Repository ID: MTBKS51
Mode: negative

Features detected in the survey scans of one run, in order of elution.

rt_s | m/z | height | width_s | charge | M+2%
955 | 657.513 | 3.4e1 | 3 | - | -
955 | 698.512 | 3.2e1 | 6 | - | -
955 | 945.657 | 2.1e1 | 3 | - | -
956 | 219.844 | 6.5e1 | 11 | - | -
956 | 779.634 | 2.7e1 | 3 | - | -
956 | 959.666 | 2.2e1 | 3 | - | -
956 | 859.628 | 2.0e1 | 4 | - | -
956 | 567.236 | 2.6e1 | 4 | - | -
956 | 934.678 | 2.4e1 | 5 | - | -
956 | 713.169 | 2.3e1 | 6 | - | -
957 | 1042.560 | 2.1e1 | 4 | - | -
957 | 471.348 | 1.5e1 | 10 | - | -
957 | 495.102 | 1.2e1 | 5 | - | -
957 | 178.842 | 9.4e0 | 4 | - | -
957 | 905.682 | 3.1e1 | 5 | - | -
957 | 608.212 | 2.5e1 | 4 | - | -
957 | 1084.712 | 1.5e1 | 4 | - | -
957 | 630.145 | 1.3e1 | 5 | - | -
958 | 780.375 | 3.7e1 | 4 | - | -
958 | 606.197 | 1.8e1 | 4 | - | -
958 | 481.330 | 6.6e1 | 8 | - | -
958 | 134.864 | 2.4e1 | 3 | - | -
958 | 925.706 | 1.7e1 | 4 | - | -
958 | 956.610 | 1.7e1 | 4 | - | -
958 | 781.641 | 1.5e1 | 6 | - | -
958 | 944.684 | 1.3e1 | 7 | - | -
959 | 931.684 | 3.3e1 | 4 | - | -
959 | 898.671 | 2.3e1 | 7 | - | -
959 | 920.665 | 1.6e1 | 3 | - | -
959 | 897.664 | 1.6e1 | 4 | - | -
959 | 493.116 | 1.3e1 | 5 | - | -
959 | 925.216 | 2.1e1 | 3 | - | -
959 | 1049.516 | 1.5e1 | 5 | - | -
960 | 885.672 | 3.9e1 | 19 | 1 | -
960 | 779.623 | 3.1e1 | 4 | - | -
960 | 918.669 | 2.6e1 | 5 | - | -
960 | 643.441 | 1.2e1 | 5 | - | -
960 | 1012.548 | 4.0e1 | 5 | - | -
960 | 293.173 | 3.4e1 | 4 | - | -
960 | 593.158 | 1.8e1 | 3 | - | -
960 | 805.625 | 1.7e1 | 3 | - | -
960 | 977.570 | 1.6e1 | 3 | - | -
961 | 1030.545 | 2.7e1 | 5 | - | -
961 | 774.425 | 2.2e1 | 4 | - | -
961 | 714.492 | 1.9e1 | 4 | - | -
961 | 657.509 | 5.3e1 | 6 | - | -
961 | 172.831 | 2.8e1 | 10 | - | -
961 | 945.680 | 2.1e1 | 3 | - | -
962 | 136.891 | 6.5e1 | 23 | - | -
962 | 200.857 | 5.3e1 | 12 | - | -
962 | 846.614 | 4.8e1 | 4 | - | -
962 | 698.502 | 4.3e1 | 9 | - | -
962 | 923.666 | 4.0e1 | 7 | - | -
962 | 125.928 | 3.0e1 | 6 | - | -
962 | 933.673 | 3.0e1 | 6 | - | -
962 | 125.874 | 2.5e1 | 15 | - | -
962 | 816.362 | 1.5e1 | 5 | - | -
962 | 216.853 | 1.5e1 | 7 | - | -
962 | 492.108 | 4.7e1 | 8 | - | -
962 | 871.660 | 3.9e1 | 9 | - | -
962 | 701.513 | 2.9e1 | 5 | - | -
962 | 744.399 | 1.8e1 | 7 | - | -
962 | 1031.568 | 1.8e1 | 3 | - | -
963 | 929.682 | 6.2e1 | 4 | - | -
963 | 101.934 | 3.1e1 | 3 | - | -
963 | 321.218 | 2.6e1 | 5 | - | -
963 | 976.585 | 2.5e1 | 6 | - | -
963 | 407.263 | 2.2e1 | 3 | - | -
963 | 493.376 | 2.0e1 | 4 | - | -
964 | 697.496 | 6.4e1 | 8 | - | -
964 | 117.926 | 5.2e1 | 9 | - | -
964 | 234.819 | 3.5e1 | 8 | - | -
964 | 872.652 | 2.9e1 | 5 | - | -
964 | 1064.530 | 2.7e1 | 5 | - | -
964 | 935.666 | 2.7e1 | 2 | - | -
964 | 201.806 | 2.6e1 | 5 | - | -
964 | 575.447 | 2.5e1 | 3 | - | -
964 | 783.393 | 2.4e1 | 3 | - | -
964 | 125.930 | 2.3e1 | 4 | - | -
964 | 241.793 | 2.1e1 | 15 | - | -
964 | 485.282 | 5.2e1 | 4 | - | -
964 | 521.332 | 4.1e1 | 3 | - | -
964 | 141.870 | 1.5e1 | 10 | - | -
964 | 907.622 | 1.3e1 | 4 | - | -
965 | 1027.543 | 6.6e1 | 6 | - | -
965 | 874.674 | 6.1e1 | 8 | - | -
965 | 457.304 | 1.8e1 | 4 | - | -
965 | 959.626 | 1.8e1 | 4 | - | -
965 | 424.375 | 6.4e1 | 7 | - | -
965 | 1012.560 | 5.6e1 | 14 | - | -
965 | 931.676 | 3.9e1 | 4 | - | -
965 | 423.301 | 1.5e1 | 5 | - | -
966 | 900.680 | 4.4e1 | 10 | - | -
966 | 395.263 | 3.5e1 | 3 | - | -
966 | 134.864 | 3.4e1 | 5 | - | -
966 | 1043.560 | 2.3e1 | 7 | - | -
966 | 950.662 | 1.7e1 | 4 | - | -
966 | 926.229 | 1.4e1 | 5 | - | -
966 | 219.844 | 6.3e1 | 4 | - | -
966 | 832.619 | 2.5e1 | 10 | - | -
966 | 201.798 | 1.9e1 | 5 | - | -
966 | 920.688 | 1.6e1 | 5 | - | -
967 | 917.682 | 5.3e1 | 12 | - | -
967 | 479.344 | 4.1e1 | 8 | - | -
967 | 782.381 | 3.6e1 | 6 | - | -
967 | 848.365 | 2.2e1 | 4 | - | -
967 | 795.607 | 1.8e1 | 4 | - | -
967 | 243.791 | 1.4e1 | 4 | - | -
967 | 899.683 | 5.5e1 | 5 | - | -
967 | 123.903 | 2.8e1 | 16 | - | -
967 | 135.895 | 2.2e1 | 7 | - | -
967 | 687.490 | 2.0e1 | 4 | - | -
967 | 742.486 | 1.5e1 | 6 | - | -
968 | 890.692 | 4.9e1 | 10 | - | -
968 | 437.340 | 3.8e1 | 5 | - | -
968 | 913.656 | 3.6e1 | 10 | - | -
968 | 897.644 | 3.1e1 | 4 | - | -
968 | 698.492 | 4.5e1 | 6 | - | -
968 | 494.110 | 4.0e1 | 3 | - | -
968 | 144.922 | 2.7e1 | 11 | - | -
969 | 264.166 | 2.7e1 | 8 | - | -
969 | 911.672 | 2.7e1 | 6 | - | -
969 | 1056.581 | 1.6e1 | 4 | - | -
969 | 1054.545 | 1.4e1 | 5 | - | -
969 | 990.583 | 5.2e1 | 10 | - | -
969 | 1014.547 | 4.9e1 | 9 | - | -
969 | 991.602 | 4.1e1 | 8 | - | -
969 | 773.394 | 3.6e1 | 6 | - | -
969 | 1064.534 | 3.0e1 | 6 | - | -
969 | 113.925 | 3.0e1 | 14 | - | -
969 | 125.898 | 1.7e1 | 4 | - | -
969 | 898.650 | 1.2e1 | 2 | - | -
970 | 1029.546 | 5.4e1 | 2 | - | -
970 | 844.362 | 5.1e1 | 6 | - | -
970 | 1013.559 | 4.1e1 | 16 | - | -
970 | 992.579 | 3.4e1 | 10 | - | -
970 | 925.221 | 2.3e1 | 9 | - | -
970 | 780.624 | 2.1e1 | 5 | - | -
970 | 860.631 | 1.5e1 | 3 | - | -
970 | 806.634 | 1.2e1 | 6 | - | -
970 | 899.667 | 6.3e1 | 22 | - | -
970 | 136.892 | 6.1e1 | 12 | - | -
970 | 200.858 | 5.2e1 | 7 | - | -
970 | 831.609 | 3.8e1 | 12 | - | -
970 | 919.668 | 2.9e1 | 4 | - | -
970 | 433.331 | 2.7e1 | 3 | - | -
970 | 979.569 | 2.1e1 | 5 | - | -
970 | 135.893 | 2.0e1 | 9 | - | -
970 | 849.337 | 1.5e1 | 4 | - | -
971 | 976.588 | 3.1e1 | 4 | - | -
971 | 234.819 | 2.9e1 | 4 | - | -
971 | 641.439 | 1.5e1 | 4 | - | -
971 | 846.343 | 5.8e1 | 8 | - | -
971 | 468.324 | 3.9e1 | 11 | - | -
971 | 199.853 | 3.5e1 | 16 | - | -
971 | 201.803 | 2.8e1 | 5 | - | -
971 | 1035.730 | 1.9e1 | 4 | - | -
971 | 742.444 | 1.6e1 | 7 | - | -
972 | 697.488 | 5.6e1 | 5 | - | -
972 | 117.926 | 4.7e1 | 7 | - | -
972 | 172.831 | 2.2e1 | 8 | - | -
972 | 710.355 | 1.4e1 | 5 | - | -
972 | 151.874 | 1.4e1 | 4 | - | -
972 | 697.509 | 6.3e1 | 6 | - | -
972 | 923.656 | 3.9e1 | 9 | - | -
972 | 741.468 | 3.1e1 | 12 | - | -
973 | 1015.567 | 3.2e1 | 5 | - | -
973 | 657.492 | 2.8e1 | 3 | - | -
973 | 848.339 | 2.6e1 | 9 | - | -
973 | 1007.727 | 2.5e1 | 4 | - | -
973 | 712.508 | 2.1e1 | 4 | - | -
973 | 493.107 | 1.7e1 | 4 | - | -
973 | 772.397 | 5.1e1 | 7 | - | -
973 | 775.404 | 3.4e1 | 6 | 1 | -
973 | 933.695 | 2.9e1 | 4 | - | -
973 | 845.360 | 2.7e1 | 4 | - | -
973 | 932.684 | 2.2e1 | 7 | - | -
973 | 951.637 | 2.1e1 | 3 | - | -
973 | 395.257 | 2.1e1 | 4 | - | -
973 | 339.198 | 1.8e1 | 7 | - | -
973 | 155.864 | 1.8e1 | 5 | - | -
973 | 529.421 | 1.7e1 | 4 | - | -
973 | 946.658 | 1.4e1 | 5 | - | -
974 | 117.923 | 4.6e1 | 9 | - | -
974 | 705.475 | 3.6e1 | 5 | - | -
974 | 955.616 | 3.1e1 | 4 | - | -
974 | 783.417 | 3.1e1 | 5 | - | -
974 | 495.097 | 1.1e1 | 6 | - | -
974 | 739.582 | 9.1e0 | 4 | - | -
974 | 831.630 | 3.6e1 | 4 | - | -
974 | 325.183 | 2.8e1 | 11 | - | -
974 | 959.640 | 2.2e1 | 9 | - | -
974 | 1031.574 | 1.9e1 | 5 | - | -
975 | 509.326 | 5.8e1 | 5 | - | -
975 | 132.871 | 3.4e1 | 5 | - | -
975 | 495.317 | 2.7e1 | 6 | - | -
975 | 842.389 | 1.4e1 | 4 | - | -
975 | 494.106 | 4.4e1 | 30 | - | -
975 | 668.505 | 2.1e1 | 5 | - | -
975 | 125.897 | 2.1e1 | 3 | - | -
